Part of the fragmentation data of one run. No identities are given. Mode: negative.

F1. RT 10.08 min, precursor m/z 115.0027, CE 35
68.9945;12
71.0127;100
71.0488;10
71.0632;3
115.0028;13

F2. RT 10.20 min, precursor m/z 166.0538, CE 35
79.9562;34
80.9641;3
122.0321;2
166.0537;100

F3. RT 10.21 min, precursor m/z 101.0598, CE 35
57.0334;95
59.0127;100
59.0238;22
59.0490;25

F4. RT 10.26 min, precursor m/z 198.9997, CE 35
58.9927;20
68.9946;28
78.9579;11
111.0192;2
128.9959;100
146.9868;14
176.9415;4

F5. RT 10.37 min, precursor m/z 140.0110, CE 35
53.6952;4
60.1275;3
62.1594;4
75.4806;3
78.9579;100
79.6049;4
117.3953;5
140.0111;5

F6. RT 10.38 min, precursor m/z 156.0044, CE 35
57.9042;4
58.9226;4
65.9077;5
70.0340;5
79.9561;7
95.0124;6
112.0143;100
128.1071;7

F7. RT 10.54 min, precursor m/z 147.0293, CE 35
59.0124;41
83.1039;37
85.0283;80
87.0073;77
129.0195;55
147.0284;100

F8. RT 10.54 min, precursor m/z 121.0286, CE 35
56.9314;1
93.0335;7
94.9919;10
121.0286;100

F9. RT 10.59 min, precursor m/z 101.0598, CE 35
57.0334;75
59.0127;100
59.0238;19
59.0489;22

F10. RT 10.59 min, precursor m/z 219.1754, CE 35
96.9590;9
98.9548;6
98.9632;1
138.9362;1
219.1754;100

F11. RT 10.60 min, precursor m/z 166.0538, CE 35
79.9562;36
80.9641;3
122.0321;1
166.0536;100

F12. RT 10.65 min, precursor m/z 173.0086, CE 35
85.0078;2
85.0284;100
111.0079;9
129.0184;15
154.9469;3
154.9593;3

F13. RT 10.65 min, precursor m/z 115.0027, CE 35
60.0890;3
68.9947;8
71.0127;100
71.0493;10
115.0030;8

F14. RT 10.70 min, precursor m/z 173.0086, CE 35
76.9688;4
78.9579;29
85.0284;6
86.0318;67
87.0353;28
87.0437;12
94.9794;18
96.9588;4
112.0110;3
113.0143;4
118.9410;8
130.0221;3
131.0249;9
131.0341;6
156.9262;100

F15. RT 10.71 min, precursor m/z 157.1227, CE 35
66.9762;2
74.9925;3
90.9703;34
113.0597;6
157.1228;100

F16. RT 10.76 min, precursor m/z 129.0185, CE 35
58.9927;30
68.9946;30
85.0072;2
85.0284;100
129.0182;9

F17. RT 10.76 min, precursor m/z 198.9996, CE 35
58.9927;21
68.0131;2
68.9946;27
78.9581;3
96.9593;2
98.9549;8
100.9593;2
128.9959;100
130.9925;2
146.9868;14

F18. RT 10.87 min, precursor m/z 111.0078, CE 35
67.0177;31
68.0130;15
111.0078;100

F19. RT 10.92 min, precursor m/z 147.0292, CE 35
62.9426;18
65.9194;18
68.9947;22
75.0075;29
85.0282;69
85.0331;21
87.0075;60
91.0272;18
99.0905;20
129.0182;54
147.0285;100

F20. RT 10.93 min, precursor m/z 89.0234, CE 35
59.0126;19
68.9846;11
72.9916;14
74.9896;100

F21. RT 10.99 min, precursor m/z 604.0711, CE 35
78.9580;100
92.9368;21
96.9688;30
158.9253;52
176.9373;23
260.2492;21
329.0597;21
348.2269;21
452.0399;26
516.1263;24
529.4453;24

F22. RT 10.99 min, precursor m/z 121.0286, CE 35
93.0335;7
94.9920;15
108.0205;3
113.0866;1
121.0286;100

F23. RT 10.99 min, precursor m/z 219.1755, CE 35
78.9578;1
113.0599;1
201.0398;1
219.1755;100

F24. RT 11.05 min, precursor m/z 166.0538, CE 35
79.9562;33
79.9764;1
80.9641;3
122.0318;1
166.0537;100

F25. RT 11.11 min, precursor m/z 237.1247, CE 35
52.0376;2
59.0125;3
72.9918;3
78.9580;13
121.9679;3
131.0816;8
149.0594;3
166.0539;26
193.1344;14
200.9010;3
218.9107;13
237.1246;100

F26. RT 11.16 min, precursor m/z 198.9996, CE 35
58.9927;20
68.9945;22
78.9579;7
111.0195;2
128.9959;100
146.9868;15
155.9936;4
176.9416;6

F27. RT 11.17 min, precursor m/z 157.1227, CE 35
69.0333;7
74.9926;9
78.9577;4
90.9702;100
113.0596;5
133.0170;4
134.9726;3
157.1227;73

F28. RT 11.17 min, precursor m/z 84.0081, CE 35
51.4995;93
56.7097;80
60.1091;100
66.4831;98
80.7528;90

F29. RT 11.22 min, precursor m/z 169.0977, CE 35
71.0126;10
78.9579;7
106.9792;6
109.9547;6
125.0954;8
156.1796;7
159.0295;6
169.0975;100

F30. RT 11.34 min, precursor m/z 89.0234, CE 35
56.0553;2
57.9845;2
59.0125;2
60.9919;5
65.9469;2
71.0127;2
73.0103;3
89.0234;100

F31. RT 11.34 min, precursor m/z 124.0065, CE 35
56.9948;9
79.9561;42
106.8813;10
124.0065;100

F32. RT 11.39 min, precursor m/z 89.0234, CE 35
59.0127;16
60.5312;10
66.7074;13
72.6398;12
74.9896;100
75.9610;14

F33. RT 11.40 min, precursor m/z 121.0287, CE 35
53.0377;1
93.0334;9
94.9919;16
108.0205;3
121.0285;100

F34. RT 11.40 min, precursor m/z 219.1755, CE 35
78.9579;1
219.1755;100

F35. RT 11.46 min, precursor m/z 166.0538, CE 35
79.9562;33
80.9640;4
166.0537;100

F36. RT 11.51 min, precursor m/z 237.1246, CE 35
59.0125;4
61.9871;4
78.9578;11
94.9793;3
166.0535;24
193.1339;19
198.1843;3
200.8993;5
218.9114;9
237.1247;100

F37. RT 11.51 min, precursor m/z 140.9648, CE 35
56.9948;2
74.9926;100
78.9579;3
117.0400;2
122.9060;2
140.9648;4

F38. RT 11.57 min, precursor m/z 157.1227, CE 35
74.9928;11
78.9578;2
90.9703;100
90.9933;2
113.0596;4
133.0173;2
157.1228;54

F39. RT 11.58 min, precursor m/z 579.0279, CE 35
78.9578;84
96.9684;35
111.0190;66
111.0522;2
138.9793;3
150.9793;3
158.9247;100
174.9790;4
176.9354;4
192.9902;9
211.0015;7
254.9913;22
272.9576;30
280.0223;3
290.9677;6
305.0185;17
323.0295;20
384.9845;25
402.9952;29

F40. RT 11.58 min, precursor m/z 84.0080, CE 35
59.3210;83
60.5963;96
71.9491;97
73.7220;100

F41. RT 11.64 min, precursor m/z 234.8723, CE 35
78.9578;4
147.0445;5
156.8942;7
202.0987;1
216.8592;2
216.9145;4
220.1468;46
234.8723;100

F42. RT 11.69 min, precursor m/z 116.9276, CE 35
59.0126;2
60.9919;41
72.9686;14
73.0284;24
74.9927;19
90.9703;2
99.0074;3
99.9247;15
106.1402;1
116.9276;100

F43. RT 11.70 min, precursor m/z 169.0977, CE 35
71.0124;8
95.0729;7
125.0961;16
169.0978;100

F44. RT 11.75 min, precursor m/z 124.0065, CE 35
79.0229;13
79.9563;36
87.9241;16
124.0063;100

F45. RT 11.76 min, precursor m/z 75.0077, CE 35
52.0996;1
58.6833;1
64.1696;1
72.9920;6
75.0076;100

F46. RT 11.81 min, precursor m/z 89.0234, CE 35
59.0127;2
73.0105;4
74.9892;2
87.0075;3
89.0234;100

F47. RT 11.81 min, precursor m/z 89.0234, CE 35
55.9822;9
59.0125;27
74.9897;100
75.9612;17

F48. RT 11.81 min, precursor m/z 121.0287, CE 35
93.0334;6
94.9921;14
121.0286;100

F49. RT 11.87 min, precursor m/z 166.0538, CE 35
79.9562;33
80.9641;4
122.0237;1
122.0318;1
166.0537;100

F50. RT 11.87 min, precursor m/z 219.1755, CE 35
145.9756;1
215.0348;1
219.1755;100

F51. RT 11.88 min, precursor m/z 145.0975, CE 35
56.9946;11
60.9918;1
68.9944;1
79.9579;1
83.0490;1
100.9846;2
101.0596;2
145.0974;100

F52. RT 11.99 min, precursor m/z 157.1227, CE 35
74.9926;8
78.9580;5
90.9703;86
90.9922;3
113.0595;5
133.0175;3
157.1227;100

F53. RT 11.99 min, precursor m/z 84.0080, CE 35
59.6357;99
65.0394;100

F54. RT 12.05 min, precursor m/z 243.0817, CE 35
56.0543;4
59.0124;5
74.9926;18
78.9579;13
96.9685;87
103.1412;4
145.0975;100
203.0888;7
224.9506;13
243.0815;18

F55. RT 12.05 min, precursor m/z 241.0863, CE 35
109.0395;5
145.0974;100
153.0295;5

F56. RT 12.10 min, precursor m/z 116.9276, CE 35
59.0126;1
60.9920;10
72.9686;4
73.0283;5
74.9927;6
99.9247;17
116.9276;100

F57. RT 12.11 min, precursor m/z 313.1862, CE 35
145.0974;100

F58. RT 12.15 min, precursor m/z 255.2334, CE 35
236.9034;4
255.2334;100

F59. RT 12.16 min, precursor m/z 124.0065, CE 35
79.9562;50
91.9953;18
124.0066;100

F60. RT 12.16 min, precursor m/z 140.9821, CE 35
74.9927;22
78.9578;2
112.9871;54
140.9821;100

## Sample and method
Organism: Mus musculus
Instrument: Thermo Q Exactive Orbitrap
Genotype: Akita diabetic dam
Time: embryonic day 10
Material: fetal heart
Treatment: 13C-glucose infusion of dam for 3 hours
Health: diabetic pregnancy (hyperglycemic)
Study: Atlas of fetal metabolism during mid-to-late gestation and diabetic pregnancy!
